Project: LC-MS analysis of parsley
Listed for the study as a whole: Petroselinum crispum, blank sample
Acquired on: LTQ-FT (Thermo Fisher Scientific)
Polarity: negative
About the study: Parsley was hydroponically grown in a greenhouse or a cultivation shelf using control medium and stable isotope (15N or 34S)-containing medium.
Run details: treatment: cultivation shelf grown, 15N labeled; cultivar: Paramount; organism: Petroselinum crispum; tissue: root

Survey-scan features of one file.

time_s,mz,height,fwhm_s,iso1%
2880,751.7783,2.9e4,30,-
2880,518.7158,2.5e4,38,-
2880,516.2351,2.4e4,36,-
2880,502.5116,2.4e4,30,-
2880,450.2255,2.4e4,24,-
2880,368.5108,2.4e4,35,-
2880,562.5157,2.2e4,29,-
2880,1118.8851,2.2e4,34,-
2880,516.7293,2.1e4,22,-
2880,832.2241,2.0e4,16,-
2880,450.7896,2.0e4,31,-
2880,1256.3007,1.8e4,40,-
2880,425.2050,1.8e4,28,-
2882,1127.6515,6.3e4,28,-
2882,1299.6265,6.0e4,23,50
2882,690.9514,4.8e4,36,-
2882,483.0746,4.7e4,38,-
2882,675.7553,4.6e4,40,-
2882,520.3411,3.8e4,33,-
2882,479.8536,3.1e4,38,-
2882,977.2246,3.0e4,23,-
2882,649.1011,2.9e4,31,-
2882,518.0933,2.9e4,30,88
2882,1301.2101,2.8e4,26,-
2882,845.0857,2.5e4,38,-
2882,448.5418,2.3e4,38,-
2882,502.5055,2.2e4,30,-
2882,611.9561,2.2e4,28,-
2882,675.2130,2.1e4,12,-
2882,519.9649,1.8e4,45,-
2882,652.2783,1.4e4,24,-
2882,649.0664,1.3e4,38,-
2884,677.0267,5.6e4,33,-
2884,614.1716,5.0e4,28,-
2884,674.4885,4.2e4,38,-
2884,482.1038,4.1e4,34,-
2884,552.7568,3.9e4,14,-
2884,1348.9417,3.6e4,38,-
2884,1354.0188,3.5e4,34,-
2884,839.1731,3.4e4,35,-
2884,1105.4970,3.2e4,29,-
2884,975.1699,2.7e4,24,-
2884,519.5897,2.7e4,33,-
2884,368.5066,2.6e4,21,-
2884,837.2206,2.3e4,35,-
2884,613.6958,2.1e4,34,-
2884,482.2113,2.1e4,26,-
2884,325.1558,2.1e4,35,-
2884,921.2589,2.1e4,41,-
2884,563.5432,2.0e4,38,-
2884,425.1991,2.0e4,12,-
2884,518.2172,2.0e4,33,-
2884,263.2203,1.7e4,21,-
2884,516.8532,1.7e4,47,-
2884,1299.3713,1.6e4,14,-
2884,649.0306,1.4e4,29,-
2884,1302.8000,1.3e4,16,-
2886,690.9398,4.8e4,18,-
2886,649.1098,4.5e4,38,-
2886,481.1368,3.9e4,38,-
2886,789.6419,3.0e4,21,-
2886,611.6095,2.4e4,34,-
2886,606.1428,2.0e4,14,-
2886,482.8585,1.9e4,13,-
2886,521.0946,1.8e4,24,-
2886,564.1323,1.8e4,34,-
2886,614.0450,1.5e4,29,-
2886,649.0863,1.4e4,36,-
2888,480.4944,4.6e4,35,-
2888,450.5074,3.2e4,35,-
2888,649.1648,2.9e4,43,-
2888,518.4666,2.8e4,33,-
2888,1299.3519,2.8e4,36,-
2888,1105.4769,2.4e4,19,-
2888,483.7240,2.4e4,40,-
2888,713.1321,2.4e4,31,-
2888,1153.4028,2.3e4,8,-
2888,974.2523,1.9e4,31,83
2888,614.1465,1.7e4,16,-
2888,394.8269,1.3e4,17,-
2889,129.8305,4.0e4,40,-
2889,610.5717,3.3e4,36,-
2889,1299.7022,2.5e4,31,-
2889,1035.2214,2.2e4,15,-
2889,325.1584,2.1e4,16,-
2889,649.1804,1.6e4,40,-
2889,517.2245,1.6e4,36,-
2889,649.2130,1.4e4,31,-
2889,649.0805,1.3e4,38,-
2892,605.1385,4.9e4,24,-
2892,831.2206,4.3e4,20,-
2892,502.5193,2.4e4,47,-
2892,368.5142,2.1e4,20,-
2892,747.1101,2.0e4,36,-
2892,559.0200,1.7e4,24,-
2892,784.1670,1.6e4,14,-
2892,627.1461,1.4e4,16,-
2892,649.0908,1.3e4,40,-
2894,779.1806,5.5e4,40,-
2894,1001.1744,3.3e4,12,69
2894,614.1615,2.9e4,13,-
2894,1326.7494,2.5e4,19,-
2894,645.2598,1.2e4,14,-
2896,627.2299,4.7e4,26,31
2896,713.1721,2.6e4,12,-
2896,941.2184,2.4e4,12,120
2896,931.2170,2.2e4,18,103
2899,783.2510,4.2e4,14,46
2899,533.0940,3.0e4,14,-
2899,577.2874,2.2e4,16,-
2899,606.1429,1.5e4,16,-
2899,717.1279,1.2e4,22,-
2902,1314.2978,3.0e4,13,118
2902,489.1980,2.0e4,13,-
2902,1066.3154,1.5e4,9,93
2902,643.0978,1.3e4,20,-
2904,815.2774,2.1e4,28,43
2906,403.1037,1.2e4,17,-
2907,1329.8049,2.0e4,12,79
2907,552.7681,1.1e4,18,-
2910,877.3055,2.7e4,16,40
2910,1135.3192,2.1e4,16,54
2910,1344.3086,1.8e4,10,109
2910,742.1475,1.4e4,25,55
2910,1147.3182,1.4e4,12,57
2910,181.0714,1.4e4,37,-
2912,1177.3288,2.2e4,13,78
2912,891.2941,2.0e4,14,-
2912,497.1668,1.7e4,14,27
2912,715.1287,1.3e4,14,-
2914,923.2990,5.6e4,17,45
2914,1049.2398,4.5e4,27,56
2914,543.1724,4.0e4,14,28
2914,1165.3286,3.6e4,13,69
2914,1141.2713,2.8e4,15,65
2914,507.1146,1.8e4,15,-
2914,1111.2594,1.5e4,14,51
2914,813.1735,1.5e4,19,45
2914,575.2715,1.4e4,13,-
2914,181.0719,1.3e4,25,-
2914,1189.4173,1.1e4,29,54
2916,741.2459,3.6e4,13,36
2916,865.2933,1.2e4,19,60
2916,735.1418,1.2e4,18,-
2918,813.2253,5.2e4,17,36
2918,875.2892,2.2e4,15,50
2918,369.0780,1.2e4,17,-
2920,399.0886,1.6e4,17,-
2920,715.2599,1.4e4,15,-
2922,773.2302,1.6e4,19,-
2922,749.2294,1.2e4,16,-
2924,783.2510,3.3e4,16,53
2924,1077.2752,3.0e4,18,47
2924,451.0917,2.8e4,20,23
2924,577.2871,1.6e4,16,-
2924,613.2506,1.3e4,21,-
2926,689.1717,6.5e4,16,29
2926,663.1568,3.3e4,14,38
2926,1079.2497,2.7e4,23,59
2926,743.2557,2.2e4,24,56
2926,563.1047,1.9e4,16,35
2926,427.1245,1.8e4,16,30
2926,577.2330,1.4e4,18,-
2929,1243.3037,2.1e4,47,-
2929,627.1573,1.2e4,12,-
2929,733.1987,1.1e4,18,-
2930,1019.2325,5.6e4,14,98
2930,679.1720,2.4e4,22,-
2930,679.1278,1.8e4,55,-
2930,135.8329,1.6e4,22,-
2930,787.2667,1.1e4,16,-
2932,715.2927,2.1e4,16,-
2932,753.1709,1.5e4,14,-
2932,384.1379,1.5e4,18,-
2932,1359.2179,1.2e4,18,66
2932,1005.2002,1.2e4,22,-
2934,495.1180,2.8e4,22,19
2934,1244.3074,1.7e4,44,38
2936,1183.4111,3.5e4,12,66
2936,505.2657,1.8e4,16,-
2936,614.1601,1.6e4,47,-
2936,690.9264,1.6e4,40,-
2936,552.7447,1.3e4,41,-
2938,1371.3517,3.8e4,14,60
2938,1083.3498,1.3e4,38,-
2940,673.1080,2.0e4,14,-
2942,917.2733,2.5e4,22,56
2942,981.2698,2.1e4,16,58
2942,717.2396,1.5e4,16,37
2944,667.2034,4.2e4,14,37
2944,1251.4038,2.6e4,14,62
2944,593.1511,1.4e4,18,37
2944,577.2143,1.3e4,20,-
2946,769.1986,1.5e4,14,48
2948,499.2399,2.3e4,14,-
2950,805.2331,4.9e4,19,39
2952,661.2714,4.9e4,17,36
2952,685.2138,4.8e4,18,30
2952,491.2135,4.6e4,21,24
2952,699.2136,1.3e4,20,-
2952,610.1497,1.3e4,96,-
2954,525.1571,3.6e4,17,-
2954,949.3875,1.2e4,41,-
2956,736.1216,1.6e4,13,-
2958,741.2458,4.8e4,15,43
2958,487.1823,3.7e4,15,22
2958,571.1674,2.4e4,15,31
2958,893.2326,1.2e4,10,65
2958,147.0312,1.1e4,13,-
2960,565.2143,4.2e4,15,24
2963,1103.2177,5.5e4,13,108
2963,691.1518,4.6e4,15,25
2963,788.0532,1.5e4,19,51
2963,587.1410,1.5e4,22,-
2963,851.2391,1.3e4,19,49
2963,679.2554,1.2e4,15,38
2965,869.3244,5.3e4,17,50
2965,735.6428,4.3e4,13,22
2965,692.1412,3.4e4,17,69
2965,627.2299,2.5e4,24,40
2965,757.1233,1.6e4,19,38
2965,1060.2179,1.5e4,15,116
2965,483.2087,1.2e4,13,-
2967,609.3132,2.5e4,13,32
2967,715.1727,2.1e4,15,30
2967,835.0671,1.8e4,19,-
2969,759.2139,4.2e4,15,47
2969,1203.3955,3.8e4,15,76
2972,783.2509,1.1e4,20,44
2974,567.2087,3.2e4,13,29
2976,181.0713,1.5e4,57,-
2976,567.2296,1.4e4,18,27
2978,583.1670,2.7e4,18,28
2978,493.2290,2.5e4,18,21
2978,777.2243,1.5e4,15,42
2980,877.3047,6.3e4,18,34
2980,573.1254,5.1e4,27,28
2980,639.2293,4.3e4,15,31
2980,511.1823,1.1e4,13,-
2983,467.2135,1.7e4,15,30
2983,457.1350,1.2e4,18,28
2985,819.1989,1.3e4,20,31
2987,691.1879,2.0e4,22,38
2987,1133.3901,1.9e4,40,69
2987,867.3106,1.4e4,16,55
2987,873.2828,1.3e4,11,-
2989,665.2085,2.1e4,16,33
2989,893.3001,1.7e4,33,-
2989,577.2870,1.5e4,33,24
2991,691.1511,5.4e4,33,32
2991,895.3399,1.6e4,22,57
2994,941.3454,5.2e4,24,54
2994,551.1410,2.2e4,16,32
2994,713.2091,2.0e4,16,35
2994,577.1930,1.3e4,16,40
2996,670.1625,1.3e4,13,-
2998,607.1670,4.8e4,13,30
3000,269.0455,6.4e4,6,-
3000,1191.3596,1.2e4,13,58
3002,1125.2750,5.5e4,13,55
3002,759.1083,2.9e4,42,34
3002,873.2731,2.7e4,18,43
3005,607.2975,3.1e4,13,30
3007,626.1197,2.9e4,15,56
3007,580.0946,2.7e4,21,41
3007,1167.2497,2.7e4,19,53
3007,651.1201,2.6e4,17,30
3007,1021.1900,1.2e4,17,45
3009,1203.3222,3.9e4,15,63
3009,647.1380,3.8e4,17,30
3009,1253.2516,3.3e4,15,59
3009,776.1513,3.0e4,13,82
3009,699.1775,2.9e4,17,36
3009,553.0756,1.5e4,17,-
3009,690.9390,1.2e4,39,-
3011,765.1517,5.5e4,37,36
3011,481.2292,3.3e4,15,20
3011,715.2927,1.8e4,13,31
3011,611.2557,1.6e4,17,26
3011,739.1875,1.3e4,15,45
3013,1071.3214,1.4e4,13,45
3013,549.2557,1.2e4,13,-
3017,579.3023,5.9e4,13,26
3017,597.1826,2.6e4,31,28
3020,509.2240,3.4e4,15,25
3020,503.0834,3.2e4,32,-
3020,543.1720,3.2e4,13,22
3020,771.2137,2.9e4,17,38
3020,641.2450,1.1e4,15,-
3022,541.1563,1.6e4,30,28
3022,511.1821,1.5e4,13,30
3024,995.2471,1.2e4,21,56
3026,661.2710,2.9e4,14,31
3026,459.1871,1.6e4,16,26
3026,907.3037,1.5e4,31,52
3026,469.2290,1.3e4,14,-
3028,577.2869,1.4e4,25,33
3030,585.2398,1.2e4,14,40
3034,451.0915,4.1e4,21,20
3034,1011.3357,1.4e4,15,54
3034,703.1875,1.1e4,19,43
3036,867.3090,1.9e4,19,56
3038,481.2291,4.6e4,15,24
3038,569.1876,3.1e4,14,31
3038,605.1878,2.7e4,21,31
3038,181.0719,1.4e4,110,-
3040,451.0704,5.5e4,25,25
3040,715.2920,2.3e4,13,38
3042,1015.2732,3.6e4,13,50
3042,949.2447,2.3e4,13,48
3042,875.2893,2.2e4,25,-
3044,799.1734,5.6e4,15,38
3044,627.2061,1.8e4,15,34
3044,621.1826,1.8e4,17,-
3047,1022.2657,5.4e4,34,37
3047,1041.3471,1.4e4,10,77
3047,595.1673,1.4e4,17,-
3047,631.1883,1.1e4,17,-
3049,533.1432,2.6e4,17,29
3049,561.1593,2.3e4,17,-
3049,553.2505,1.7e4,15,-
3049,793.2569,1.1e4,13,-
3051,1167.3957,6.2e4,13,55
3051,549.1616,5.9e4,15,22
3051,639.2297,5.1e4,17,32
3051,669.1976,1.6e4,17,-
3053,613.2504,3.9e4,21,44
3053,815.0988,1.2e4,28,-
3055,732.2144,4.7e4,35,-
3055,679.2544,2.8e4,13,34
3055,705.1948,2.8e4,15,31
3055,641.2454,1.6e4,13,33
3057,639.2086,3.1e4,16,38
3057,815.1500,1.5e4,17,40
3059,876.3083,6.8e4,16,-
3059,775.1727,3.1e4,20,41
3059,571.1673,2.9e4,18,31
3059,697.2816,1.9e4,11,27
3059,1217.3385,1.5e4,30,61
3059,591.1931,1.3e4,13,-
3062,491.2135,1.9e4,13,-
3062,703.3177,1.8e4,13,-
3062,927.2856,1.2e4,32,52
3064,547.1097,6.0e4,15,29
3064,1021.3484,2.3e4,41,62
3064,893.3150,2.1e4,34,23
3064,503.1198,1.6e4,17,-
3064,954.3030,1.1e4,33,84
3066,593.1514,2.8e4,15,36
3069,473.1091,5.7e4,19,26
3070,733.1996,2.0e4,20,32
3070,443.1561,1.7e4,17,-
3070,981.3045,1.7e4,19,62
3072,1187.3281,2.3e4,15,63
3072,669.1461,2.2e4,20,35
3072,669.2381,1.5e4,37,-
3072,397.1504,1.1e4,17,-
3075,1111.3682,5.2e4,13,62
3075,799.2594,4.7e4,20,46
3075,599.1985,4.3e4,22,32
3075,457.1351,3.2e4,17,16
3075,899.2840,2.0e4,13,35
3075,1133.5417,1.9e4,15,71
3075,520.1311,1.6e4,20,-
3075,614.1691,1.6e4,51,-
3075,803.2412,1.5e4,35,-
3075,690.9380,1.4e4,65,-
3075,1349.4551,1.4e4,20,71
3075,552.7504,1.4e4,27,-
3075,683.2891,1.2e4,13,-
3075,133.8462,1.1e4,11,-
3077,583.1669,5.3e4,16,28
3077,915.2784,2.3e4,15,38
3077,539.1772,1.5e4,14,-
3077,459.1508,1.1e4,15,-
3079,951.2930,1.4e4,27,44
3081,773.2728,1.7e4,21,32
3083,855.1999,1.8e4,14,39
3083,763.2456,1.5e4,16,40
3086,181.0716,1.5e4,73,-
3088,519.0734,2.9e4,23,27
3088,845.2150,2.3e4,17,43
3091,875.2888,6.1e4,58,43
3091,657.2394,1.5e4,17,25
3091,575.2711,1.3e4,33,-
3095,577.1235,2.7e4,19,28
3095,587.2557,1.1e4,19,33
3098,713.2762,3.6e4,23,30
3098,743.2189,2.4e4,16,38
3098,874.2917,1.6e4,55,-
3098,507.0815,1.5e4,26,28
3098,639.2078,1.2e4,26,37
3098,579.3022,1.1e4,18,-
3100,979.3098,3.1e4,14,46
3102,933.3037,1.4e4,14,64
3107,605.1513,5.6e4,19,31
3107,469.2290,3.0e4,14,26
3107,560.1620,2.9e4,16,37
3107,497.1664,2.7e4,14,26
3107,627.2059,1.8e4,16,25
